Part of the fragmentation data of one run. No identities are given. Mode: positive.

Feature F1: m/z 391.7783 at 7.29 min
peakList = [(368.891, 26), (368.858, 26), (359.865, 28), (358.878, 25), (346.213, 28), (337.208, 31), (321.207, 37), (304.906, 26), (296.201, 27), (290.909, 33), (237.116, 28), (215.045, 27), (150.029, 26), (149.025, 100)]

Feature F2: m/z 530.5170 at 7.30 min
peakList = [(514.790, 48), (498.730, 54), (498.490, 100), (497.215, 47), (478.325, 92), (457.827, 48), (453.773, 50), (436.035, 48), (411.085, 52), (393.298, 50), (392.371, 47), (378.098, 56), (357.242, 52), (135.002, 50)]

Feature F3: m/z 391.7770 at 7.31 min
peakList = [(367.867, 60), (339.224, 61), (338.224, 47), (335.889, 46), (329.901, 46), (327.999, 46), (322.208, 64), (291.055, 61), (276.894, 49), (274.231, 52), (240.872, 47), (175.138, 49), (149.024, 100), (118.921, 47)]

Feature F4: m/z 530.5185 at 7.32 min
peakList = [(524.829, 72), (507.501, 100), (481.486, 87), (480.469, 66), (459.532, 65), (452.010, 79), (450.823, 78), (442.475, 76), (422.903, 62), (420.876, 71), (415.049, 84), (414.859, 63), (404.831, 95), (152.956, 65)]

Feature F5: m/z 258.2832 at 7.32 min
peakList = [(252.939, 30), (236.953, 38), (232.924, 35), (219.943, 28), (218.940, 71), (214.951, 32), (200.929, 100), (198.924, 50), (171.968, 35), (163.919, 34), (142.984, 29), (140.920, 30), (136.075, 29), (131.016, 33)]

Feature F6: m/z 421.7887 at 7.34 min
peakList = [(419.274, 38), (358.240, 39), (357.236, 54), (340.230, 57), (339.227, 100), (331.216, 69), (323.237, 45), (321.217, 52), (313.206, 42), (308.906, 59), (300.926, 37), (295.188, 40), (262.124, 39), (124.045, 40)]

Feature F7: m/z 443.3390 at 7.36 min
peakList = [(443.340, 100), (419.255, 9), (357.246, 14), (357.129, 11), (348.022, 10), (338.217, 11), (327.027, 9), (325.312, 9), (303.875, 9), (301.375, 8), (198.972, 10), (170.994, 11), (163.014, 11), (118.925, 9)]

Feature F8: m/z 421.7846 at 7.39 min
peakList = [(419.268, 29), (417.201, 31), (371.871, 32), (365.196, 31), (357.236, 43), (339.222, 100), (331.215, 60), (328.933, 27), (321.216, 43), (313.229, 36), (293.171, 32), (250.096, 27), (202.967, 28), (155.014, 30)]

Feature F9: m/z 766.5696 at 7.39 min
peakList = [(762.597, 19), (752.608, 18), (709.506, 19), (708.531, 25), (707.512, 61), (684.534, 19), (664.772, 18), (629.668, 20), (624.774, 19), (413.267, 21), (186.075, 19), (184.076, 100), (164.014, 18), (146.027, 19)]

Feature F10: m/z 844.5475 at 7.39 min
peakList = [(844.539, 100), (800.559, 38), (753.471, 38), (739.448, 38), (706.768, 38), (702.790, 50), (699.233, 42), (688.747, 54), (686.764, 42), (619.809, 42), (616.707, 38), (589.321, 69), (504.354, 38), (259.213, 44)]

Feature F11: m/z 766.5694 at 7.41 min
peakList = [(766.562, 46), (724.357, 13), (697.466, 17), (667.705, 20), (574.721, 14), (558.760, 13), (503.917, 15), (290.167, 14), (185.080, 22), (184.077, 100), (165.017, 14), (164.994, 13), (164.015, 15), (107.974, 15)]

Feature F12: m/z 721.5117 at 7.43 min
peakList = [(721.515, 73), (719.601, 17), (625.212, 9), (612.774, 10), (601.461, 11), (558.336, 9), (482.504, 13), (478.321, 9), (337.269, 9), (187.084, 10), (186.076, 11), (185.078, 19), (184.075, 100), (164.011, 11)]

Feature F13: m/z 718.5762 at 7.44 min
peakList = [(629.039, 9), (614.771, 11), (614.366, 10), (603.210, 12), (571.933, 9), (533.576, 10), (527.795, 9), (516.766, 9), (475.344, 9), (288.924, 9), (221.137, 9), (186.078, 9), (185.077, 9), (184.076, 100)]

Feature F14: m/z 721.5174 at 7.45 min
peakList = [(721.522, 15), (635.354, 9), (583.522, 9), (544.796, 9), (478.356, 8), (438.852, 9), (334.887, 10), (321.198, 8), (189.162, 8), (186.078, 8), (185.078, 9), (184.076, 100), (141.162, 8), (125.000, 8)]

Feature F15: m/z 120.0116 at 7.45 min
peakList = [(107.074, 100), (106.068, 89), (88.259, 5)]

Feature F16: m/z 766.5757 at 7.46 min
peakList = [(712.542, 16), (707.499, 18), (705.742, 18), (660.014, 20), (610.726, 17), (513.383, 15), (478.369, 14), (414.656, 16), (377.085, 15), (186.084, 18), (185.105, 15), (184.076, 100), (125.009, 14), (104.108, 17)]

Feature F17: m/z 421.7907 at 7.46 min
peakList = [(420.190, 33), (419.258, 31), (340.228, 31), (339.228, 100), (331.216, 67), (321.224, 40), (317.180, 30), (313.206, 59), (296.201, 38), (292.888, 30), (285.177, 33), (258.189, 31), (241.052, 30), (166.067, 38)]

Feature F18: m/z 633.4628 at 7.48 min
peakList = [(633.462, 100), (583.519, 7), (526.776, 8), (485.122, 7), (482.806, 8), (472.934, 9), (467.114, 7), (390.119, 7), (337.222, 8), (336.926, 9), (295.206, 7), (286.177, 7), (226.955, 6), (218.964, 7)]

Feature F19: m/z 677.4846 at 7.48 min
peakList = [(677.491, 100), (660.111, 22), (570.815, 32), (567.378, 21), (535.472, 22), (504.354, 28), (478.321, 23), (471.123, 23), (465.163, 23), (447.803, 39), (428.883, 25), (417.811, 23), (365.204, 33), (104.104, 32)]

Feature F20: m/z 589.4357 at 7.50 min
peakList = [(589.435, 100), (586.320, 7), (565.228, 8), (554.384, 7), (504.350, 7), (498.868, 7), (478.334, 8), (453.846, 7), (428.879, 7), (295.195, 7), (273.187, 7), (236.908, 8), (224.938, 7), (137.059, 7)]

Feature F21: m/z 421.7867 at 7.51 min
peakList = [(419.292, 18), (376.934, 19), (361.207, 32), (357.232, 20), (339.228, 100), (338.920, 21), (321.212, 98), (313.208, 46), (295.208, 19), (292.913, 18), (245.238, 20), (220.936, 22), (185.029, 20), (125.000, 19)]

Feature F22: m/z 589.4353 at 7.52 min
peakList = [(589.436, 100), (581.137, 6), (573.486, 7), (543.789, 6), (541.804, 7), (495.836, 6), (478.338, 7), (468.298, 6), (444.780, 6), (424.960, 8), (420.843, 7), (411.848, 6), (410.876, 7), (331.222, 6)]

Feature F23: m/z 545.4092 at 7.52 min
peakList = [(545.410, 100), (511.409, 9), (488.169, 8), (424.505, 8), (395.717, 11), (395.036, 8), (393.130, 7), (371.230, 10), (370.456, 8), (359.280, 8), (339.218, 16), (276.980, 9), (152.952, 8), (104.112, 8)]

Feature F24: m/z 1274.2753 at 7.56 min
peakList = [(1194.388, 17), (1094.474, 13), (946.052, 15), (946.000, 14), (945.017, 41), (944.009, 51), (785.366, 15), (782.602, 13), (394.297, 16), (354.307, 13), (354.273, 39), (354.055, 14), (353.269, 100), (104.125, 15)]

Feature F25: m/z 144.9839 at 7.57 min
peakList = [(132.989, 17), (131.963, 100), (122.020, 38), (121.970, 43), (106.005, 47), (105.950, 30), (104.007, 44)]

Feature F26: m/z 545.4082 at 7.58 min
peakList = [(545.407, 100), (543.311, 12), (494.291, 13), (455.488, 13), (427.870, 11), (378.869, 11), (361.206, 12), (353.135, 13), (339.213, 20), (300.074, 12), (290.028, 12), (207.102, 12), (163.021, 12), (139.021, 12)]

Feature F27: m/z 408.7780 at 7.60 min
peakList = [(339.214, 38), (332.909, 38), (331.221, 90), (321.211, 61), (314.206, 38), (313.205, 100), (295.195, 78), (283.697, 41), (265.278, 39), (264.279, 37), (239.032, 37), (224.910, 37), (125.000, 46), (104.108, 37)]

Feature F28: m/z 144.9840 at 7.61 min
peakList = [(133.980, 40), (133.957, 37), (132.075, 43), (131.960, 100), (124.993, 54), (124.020, 79), (122.018, 47), (121.970, 40), (116.931, 56), (106.979, 56), (106.001, 36), (105.954, 27), (104.009, 54), (103.955, 51)]

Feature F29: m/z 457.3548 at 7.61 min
peakList = [(457.354, 100), (403.730, 7), (357.234, 7), (339.226, 9), (335.218, 6), (331.214, 15), (323.832, 6), (320.877, 6), (314.216, 13), (313.209, 13), (277.911, 6), (226.955, 6), (223.969, 7), (195.972, 6)]

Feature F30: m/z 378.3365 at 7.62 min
peakList = [(358.872, 23), (348.747, 25), (330.933, 26), (329.203, 53), (313.209, 30), (311.192, 100), (306.904, 30), (298.907, 31), (294.184, 23), (293.186, 38), (290.906, 30), (258.885, 43), (196.920, 23), (117.057, 28)]

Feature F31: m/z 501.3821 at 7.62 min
peakList = [(501.384, 100), (499.361, 27), (479.418, 35), (471.131, 26), (458.308, 30), (453.138, 28), (435.220, 31), (415.844, 27), (329.204, 27), (292.919, 32), (281.126, 29), (267.116, 30), (266.034, 35), (227.090, 29)]

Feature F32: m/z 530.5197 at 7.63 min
peakList = [(526.438, 52), (506.395, 59), (478.332, 71), (472.043, 57), (464.374, 56), (462.895, 69), (457.959, 57), (384.776, 56), (340.233, 52), (339.227, 73), (325.912, 55), (321.193, 57), (184.077, 100), (129.988, 53)]

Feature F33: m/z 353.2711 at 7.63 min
peakList = [(331.215, 100), (329.204, 100), (314.232, 40), (313.209, 59), (295.202, 54), (293.176, 55), (242.931, 39), (223.098, 41), (214.919, 41), (212.926, 82), (195.067, 60), (149.014, 41), (131.002, 88), (109.103, 51)]

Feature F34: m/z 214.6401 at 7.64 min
peakList = [(212.914, 37), (198.131, 45), (191.942, 53), (172.951, 53), (164.930, 69), (158.051, 55), (149.011, 66), (134.998, 50), (134.938, 51), (131.002, 100), (112.994, 37), (110.976, 42), (109.064, 38), (100.989, 36)]

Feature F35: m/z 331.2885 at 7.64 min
peakList = [(314.266, 28), (313.206, 71), (311.274, 39), (308.909, 31), (297.220, 35), (296.205, 33), (295.209, 29), (266.973, 37), (222.005, 31), (210.080, 30), (138.145, 33), (109.101, 100), (96.094, 33), (95.085, 92)]

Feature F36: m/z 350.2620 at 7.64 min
peakList = [(331.218, 84), (313.206, 72), (295.198, 84), (239.240, 15), (232.144, 15), (231.146, 58), (223.050, 100), (203.131, 16), (190.948, 14), (149.009, 34), (131.004, 70), (112.030, 99), (109.103, 21), (99.024, 16)]

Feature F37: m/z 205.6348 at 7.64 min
peakList = [(188.142, 12), (180.074, 12), (175.133, 15), (167.030, 18), (165.170, 12), (149.012, 44), (131.003, 100), (125.987, 22), (119.003, 12), (116.986, 12), (112.992, 28), (109.103, 14), (98.973, 22), (95.090, 14)]

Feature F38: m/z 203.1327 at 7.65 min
peakList = [(187.106, 28), (178.975, 23), (171.116, 29), (171.035, 27), (149.017, 38), (143.999, 26), (131.002, 100), (129.997, 27), (126.990, 28), (119.084, 30), (116.003, 25), (112.990, 39), (109.101, 24), (98.976, 50)]

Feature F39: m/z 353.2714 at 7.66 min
peakList = [(332.225, 40), (331.222, 67), (317.197, 42), (315.215, 34), (314.205, 52), (313.206, 100), (295.191, 80), (238.116, 31), (223.052, 32), (194.917, 33), (134.994, 48), (131.007, 39), (114.026, 31), (112.033, 31)]

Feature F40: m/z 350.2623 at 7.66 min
peakList = [(350.261, 23), (331.220, 74), (314.215, 30), (313.280, 22), (313.212, 100), (295.200, 56), (240.140, 37), (231.146, 60), (223.054, 67), (203.130, 30), (131.003, 37), (112.029, 84), (104.025, 25), (96.094, 21)]

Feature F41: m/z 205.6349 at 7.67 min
peakList = [(195.064, 17), (192.922, 26), (173.947, 23), (161.953, 20), (149.012, 35), (143.952, 21), (132.996, 17), (131.004, 100), (114.001, 21), (112.991, 29), (109.099, 20), (100.995, 18), (98.973, 18), (95.089, 19)]

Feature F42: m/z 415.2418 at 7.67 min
peakList = [(413.327, 47), (413.290, 25), (367.201, 22), (349.228, 26), (341.235, 15), (339.225, 20), (337.214, 22), (332.223, 40), (331.220, 96), (322.237, 15), (313.208, 77), (296.202, 17), (295.199, 100), (112.990, 18)]

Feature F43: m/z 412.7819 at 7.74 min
peakList = [(358.247, 16), (354.276, 15), (339.222, 100), (337.212, 19), (336.878, 16), (331.218, 21), (322.220, 19), (321.216, 41), (319.192, 30), (300.864, 15), (272.201, 15), (247.246, 15), (240.033, 16), (159.061, 15)]

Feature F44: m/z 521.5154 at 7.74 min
peakList = [(511.607, 72), (508.008, 100), (507.506, 61), (498.492, 99), (480.504, 58), (477.868, 52), (459.958, 54), (444.247, 54), (438.136, 61), (415.763, 54), (397.481, 53), (396.997, 53), (366.399, 54), (223.095, 52)]

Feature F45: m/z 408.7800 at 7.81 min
peakList = [(407.241, 25), (385.244, 26), (359.227, 25), (353.030, 24), (342.656, 26), (338.212, 86), (337.205, 100), (331.218, 34), (322.208, 25), (320.206, 25), (319.200, 50), (313.205, 31), (295.200, 38), (135.007, 26)]

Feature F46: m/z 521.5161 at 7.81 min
peakList = [(507.506, 49), (499.001, 53), (489.506, 62), (480.487, 100), (479.151, 70), (463.358, 49), (451.512, 62), (451.098, 48), (392.793, 50), (387.192, 55), (379.349, 53), (339.209, 49), (327.697, 69), (153.025, 59)]

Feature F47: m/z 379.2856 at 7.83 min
peakList = [(339.213, 28), (338.220, 31), (337.207, 84), (325.079, 27), (320.204, 64), (319.196, 100), (313.227, 34), (313.204, 33), (311.977, 27), (291.130, 33), (277.882, 28), (276.896, 52), (258.874, 26), (167.032, 26)]

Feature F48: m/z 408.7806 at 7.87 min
peakList = [(352.036, 66), (342.954, 67), (338.211, 60), (337.208, 100), (331.222, 78), (328.244, 69), (321.219, 63), (320.196, 61), (296.044, 77), (264.274, 60), (222.088, 61), (199.076, 73), (184.074, 96), (135.004, 63)]

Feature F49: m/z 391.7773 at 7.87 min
peakList = [(357.235, 54), (339.222, 41), (337.206, 32), (332.927, 34), (328.180, 42), (325.212, 37), (322.229, 37), (321.215, 36), (312.958, 39), (306.179, 30), (299.905, 32), (187.152, 30), (149.028, 100), (104.108, 30)]

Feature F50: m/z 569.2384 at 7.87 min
peakList = [(569.238, 100), (536.822, 18), (525.356, 22), (504.386, 23), (462.335, 19), (427.183, 19), (398.370, 20), (357.219, 18), (295.192, 18), (251.091, 22), (246.055, 18), (221.084, 20), (162.922, 21), (107.967, 23)]

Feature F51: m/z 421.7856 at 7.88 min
peakList = [(369.353, 22), (359.257, 20), (339.226, 100), (332.898, 20), (331.903, 21), (323.252, 19), (321.215, 39), (313.213, 36), (309.931, 18), (308.910, 31), (295.199, 39), (220.939, 22), (217.086, 20), (210.112, 21)]

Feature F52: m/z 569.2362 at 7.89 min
peakList = [(569.236, 100), (549.176, 12), (507.385, 12), (463.345, 11), (443.300, 13), (430.853, 11), (334.880, 15), (322.226, 12), (320.873, 14), (290.255, 15), (288.937, 11), (227.957, 11), (211.105, 13), (158.971, 10)]

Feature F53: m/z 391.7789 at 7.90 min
peakList = [(366.875, 32), (364.246, 28), (363.210, 30), (351.368, 33), (350.917, 31), (340.225, 34), (339.221, 100), (335.215, 30), (333.243, 29), (321.213, 70), (302.890, 35), (294.903, 27), (180.959, 32), (149.025, 45)]

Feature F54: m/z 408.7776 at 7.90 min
peakList = [(406.908, 83), (352.884, 50), (337.228, 51), (332.224, 44), (331.217, 100), (321.217, 53), (313.208, 91), (295.199, 99), (264.269, 99), (224.166, 50), (197.068, 53), (184.073, 81), (136.006, 50), (98.987, 52)]

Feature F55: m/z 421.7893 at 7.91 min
peakList = [(357.239, 26), (350.235, 20), (340.224, 35), (339.223, 100), (337.902, 25), (325.213, 20), (322.217, 23), (321.216, 62), (313.214, 69), (304.066, 20), (295.202, 27), (255.045, 21), (250.064, 22), (155.014, 20)]

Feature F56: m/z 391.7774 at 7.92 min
peakList = [(371.264, 50), (367.199, 47), (366.906, 48), (354.898, 58), (351.872, 48), (349.941, 48), (339.227, 100), (333.864, 52), (333.170, 48), (322.208, 45), (321.220, 96), (300.892, 48), (295.202, 50), (280.225, 53)]

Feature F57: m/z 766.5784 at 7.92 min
peakList = [(766.575, 52), (726.517, 12), (725.521, 14), (709.511, 19), (708.503, 18), (707.641, 12), (707.509, 15), (627.544, 15), (606.788, 13), (564.542, 13), (553.268, 17), (204.092, 13), (186.073, 22), (184.076, 100)]

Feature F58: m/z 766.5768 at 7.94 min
peakList = [(766.572, 64), (763.602, 17), (710.516, 30), (709.548, 20), (709.504, 17), (707.500, 53), (608.789, 18), (561.519, 22), (558.252, 17), (553.267, 21), (380.288, 17), (185.078, 46), (184.075, 100), (147.989, 17)]

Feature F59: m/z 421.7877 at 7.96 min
peakList = [(419.274, 26), (365.227, 17), (357.241, 25), (339.271, 19), (339.219, 100), (331.217, 31), (321.215, 51), (313.203, 23), (300.919, 19), (300.884, 17), (293.202, 17), (269.911, 17), (240.923, 25), (198.978, 17)]

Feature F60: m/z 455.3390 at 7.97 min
peakList = [(455.341, 100), (441.228, 30), (356.881, 30), (342.899, 25), (340.875, 27), (338.872, 25), (321.225, 31), (317.197, 42), (292.910, 27), (242.931, 25), (213.989, 29), (189.027, 25), (154.939, 26), (118.921, 30)]

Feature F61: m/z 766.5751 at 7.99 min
peakList = [(766.577, 41), (709.505, 36), (708.508, 31), (707.508, 48), (602.794, 11), (583.513, 27), (580.550, 17), (279.274, 11), (185.079, 19), (184.076, 100), (164.010, 26), (146.984, 30), (127.010, 11), (120.972, 11)]

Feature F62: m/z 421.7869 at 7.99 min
peakList = [(376.892, 34), (374.889, 31), (365.223, 26), (365.150, 29), (339.226, 100), (327.884, 24), (321.214, 65), (319.208, 24), (313.203, 36), (311.193, 26), (308.905, 24), (223.095, 28), (203.044, 24), (158.069, 29)]

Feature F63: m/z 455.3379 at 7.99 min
peakList = [(455.338, 100), (419.260, 47), (390.874, 45), (377.340, 60), (354.883, 46), (341.258, 42), (318.887, 40), (262.979, 45), (241.132, 58), (223.960, 38), (181.087, 40), (165.025, 47), (156.955, 51), (147.116, 52)]

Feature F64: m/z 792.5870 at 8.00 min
peakList = [(782.560, 10), (733.525, 11), (727.293, 9), (660.290, 9), (659.300, 9), (607.556, 7), (606.626, 9), (606.560, 14), (605.555, 47), (399.202, 8), (226.961, 8), (185.082, 16), (184.076, 100), (125.002, 7)]

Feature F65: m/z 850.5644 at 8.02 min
peakList = [(784.589, 18), (782.576, 100), (742.786, 16), (728.256, 17), (727.735, 17), (672.770, 18), (659.296, 25), (622.801, 16), (561.524, 15), (504.349, 33), (464.352, 15), (333.944, 17), (282.883, 18), (184.072, 19)]

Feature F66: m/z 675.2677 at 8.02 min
peakList = [(637.308, 100), (603.542, 19), (582.251, 47), (581.250, 97), (563.138, 27), (524.371, 18), (394.091, 16), (393.090, 16), (357.182, 18), (308.904, 15), (277.931, 18), (184.074, 25), (135.120, 28), (107.961, 15)]

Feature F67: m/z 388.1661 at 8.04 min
peakList = [(374.146, 31), (365.156, 42), (363.225, 45), (356.154, 28), (345.221, 100), (337.068, 32), (332.221, 46), (331.218, 49), (313.198, 28), (264.064, 35), (245.098, 31), (211.079, 36), (179.100, 31), (147.121, 49)]

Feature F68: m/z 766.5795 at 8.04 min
peakList = [(766.574, 28), (709.513, 20), (708.501, 37), (707.504, 26), (652.819, 20), (625.519, 35), (561.513, 20), (351.231, 29), (226.958, 24), (186.083, 27), (185.080, 37), (184.074, 100), (164.007, 25), (146.984, 29)]

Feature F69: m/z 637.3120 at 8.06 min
peakList = [(637.312, 58), (583.259, 35), (582.255, 81), (581.250, 100), (559.762, 20), (552.782, 19), (534.772, 18), (526.179, 22), (525.186, 48), (469.133, 26), (432.878, 21), (394.091, 19), (393.084, 41), (337.030, 20)]

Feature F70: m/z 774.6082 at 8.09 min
peakList = [(772.635, 11), (771.684, 8), (713.057, 7), (680.068, 8), (656.180, 8), (605.573, 8), (589.582, 8), (477.390, 7), (341.305, 9), (241.760, 9), (185.076, 12), (184.076, 100), (165.990, 8), (135.009, 8)]

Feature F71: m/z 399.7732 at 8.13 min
peakList = [(357.247, 22), (339.225, 100), (331.217, 33), (322.219, 26), (321.211, 53), (314.208, 16), (313.206, 56), (296.216, 19), (295.201, 17), (262.928, 23), (184.076, 22), (180.958, 15), (163.015, 17), (125.000, 21)]

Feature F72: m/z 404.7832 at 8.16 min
peakList = [(363.190, 39), (359.227, 35), (338.228, 37), (332.244, 50), (325.212, 35), (319.193, 66), (298.236, 51), (295.195, 42), (267.061, 37), (264.275, 37), (220.945, 35), (219.964, 37), (184.075, 100), (135.007, 42)]

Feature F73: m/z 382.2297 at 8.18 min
peakList = [(367.173, 14), (361.255, 14), (360.248, 16), (354.239, 13), (332.228, 27), (331.219, 78), (314.211, 20), (313.210, 100), (296.203, 25), (295.199, 92), (261.854, 16), (207.099, 19), (166.966, 13), (123.122, 15)]

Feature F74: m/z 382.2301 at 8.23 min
peakList = [(372.804, 19), (335.247, 20), (333.264, 19), (332.854, 19), (332.227, 19), (331.219, 33), (314.215, 47), (313.210, 100), (295.194, 44), (273.888, 18), (230.993, 23), (220.029, 22), (180.887, 18), (127.053, 17)]

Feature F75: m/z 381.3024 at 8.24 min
peakList = [(349.224, 29), (332.230, 34), (331.220, 55), (313.206, 60), (297.237, 39), (296.897, 27), (296.198, 28), (295.201, 100), (293.195, 32), (281.132, 34), (149.019, 30), (138.962, 27), (135.005, 38), (104.102, 30)]

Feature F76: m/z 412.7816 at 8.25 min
peakList = [(391.777, 38), (357.237, 38), (346.050, 23), (342.210, 25), (340.228, 44), (339.226, 100), (323.141, 23), (321.211, 55), (319.202, 30), (301.144, 47), (300.888, 31), (272.159, 22), (240.104, 24), (150.129, 21)]

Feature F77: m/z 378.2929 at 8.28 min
peakList = [(342.240, 12), (341.242, 15), (323.229, 12), (321.212, 11), (314.920, 10), (313.210, 11), (267.270, 12), (245.161, 18), (223.052, 24), (151.971, 8), (131.005, 9), (121.035, 8), (112.029, 100), (109.106, 9)]

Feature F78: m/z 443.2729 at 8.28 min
peakList = [(361.259, 16), (359.252, 37), (345.240, 18), (343.260, 15), (343.235, 27), (341.241, 100), (339.222, 18), (336.232, 18), (324.236, 46), (323.227, 88), (283.969, 15), (184.954, 15), (149.010, 16), (131.002, 17)]

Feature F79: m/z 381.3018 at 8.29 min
peakList = [(359.248, 100), (341.246, 54), (334.865, 34), (324.241, 32), (323.233, 51), (321.214, 44), (313.203, 34), (267.126, 30), (238.122, 35), (230.135, 32), (210.089, 31), (205.011, 35), (168.006, 31), (113.032, 38)]

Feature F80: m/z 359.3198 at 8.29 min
peakList = [(357.229, 32), (339.356, 34), (339.230, 67), (323.222, 86), (321.216, 100), (320.228, 36), (231.953, 31), (231.051, 30), (209.083, 30), (189.060, 34), (131.009, 61), (111.121, 33), (109.103, 51), (95.088, 34)]

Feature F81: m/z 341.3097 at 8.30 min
peakList = [(339.223, 100), (322.218, 24), (321.214, 57), (301.203, 15), (268.934, 13), (237.122, 12), (213.073, 13), (199.060, 15), (161.073, 14), (153.020, 13), (135.116, 13), (110.976, 17), (109.097, 14), (97.066, 15)]

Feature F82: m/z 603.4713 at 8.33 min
peakList = [(569.347, 9), (558.755, 8), (390.866, 8), (388.839, 8), (359.249, 8), (358.242, 13), (357.236, 36), (342.218, 8), (340.240, 22), (339.227, 100), (322.217, 12), (321.212, 37), (255.134, 9), (249.159, 9)]

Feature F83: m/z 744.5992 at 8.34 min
peakList = [(744.596, 6), (605.561, 5), (385.274, 5), (383.307, 14), (382.305, 21), (381.303, 16), (185.080, 9), (184.076, 100), (125.001, 5)]

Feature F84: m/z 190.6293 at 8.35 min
peakList = [(180.143, 45), (166.021, 36), (162.087, 42), (150.122, 50), (149.122, 100), (147.097, 25), (136.901, 11), (134.098, 24), (133.076, 40), (131.089, 36), (121.968, 37), (110.010, 43), (88.030, 4)]

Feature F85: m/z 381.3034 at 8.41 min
peakList = [(364.273, 31), (359.250, 100), (341.231, 45), (336.272, 27), (334.203, 28), (270.143, 29), (247.249, 30), (224.058, 34), (223.053, 38), (165.055, 30), (151.011, 33), (131.005, 49), (112.991, 33), (112.032, 67)]

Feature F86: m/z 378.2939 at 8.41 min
peakList = [(378.292, 42), (359.254, 69), (341.311, 24), (341.241, 67), (324.230, 14), (323.228, 22), (254.170, 19), (245.161, 100), (224.059, 13), (223.049, 21), (149.013, 16), (131.004, 16), (112.030, 51), (109.106, 13)]

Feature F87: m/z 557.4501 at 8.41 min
peakList = [(402.703, 5), (399.308, 5), (387.296, 5), (380.804, 5), (380.294, 6), (379.299, 19), (379.008, 6), (378.795, 51), (378.292, 100), (254.163, 6), (245.164, 8), (153.094, 5), (123.122, 5), (109.099, 5)]

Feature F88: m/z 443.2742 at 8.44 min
peakList = [(397.266, 26), (375.271, 22), (367.253, 22), (361.254, 24), (360.260, 52), (359.249, 100), (357.230, 37), (341.320, 22), (341.237, 90), (339.221, 31), (324.233, 52), (323.226, 59), (137.026, 26), (131.007, 25)]

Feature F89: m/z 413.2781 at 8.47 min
peakList = [(357.235, 21), (340.226, 24), (339.222, 100), (321.215, 61), (320.210, 21), (319.194, 20), (254.182, 19), (240.042, 22), (195.969, 34), (184.072, 61), (163.017, 19), (162.946, 21), (136.930, 21), (121.103, 20)]

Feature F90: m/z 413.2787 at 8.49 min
peakList = [(391.795, 34), (369.790, 33), (357.238, 55), (341.251, 32), (340.223, 42), (339.227, 93), (322.220, 37), (321.211, 100), (307.106, 30), (281.156, 29), (280.895, 28), (265.257, 32), (224.100, 29), (181.087, 28)]

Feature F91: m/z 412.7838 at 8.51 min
peakList = [(372.881, 49), (370.885, 52), (357.236, 100), (340.226, 69), (339.223, 89), (337.206, 64), (322.220, 48), (321.315, 53), (321.217, 79), (278.934, 48), (250.943, 51), (184.073, 52), (111.127, 61), (109.099, 50)]

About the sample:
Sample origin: Homo sapiens
Acquired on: maXis
Study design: Longitudinal sputum samples from cystic fibrosis patients were profiled by untargeted LC-MS/MS to see how the sputum metabolome changes through pulmonary exacerbation, treatment and stable periods. The design also examines patient-to-patient variation, including one patient followed over several exacerbations.
Clinical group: cystic fibrosis
Extract: ethyl acetate then methanol
Method: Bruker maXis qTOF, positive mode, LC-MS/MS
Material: sputum
Title: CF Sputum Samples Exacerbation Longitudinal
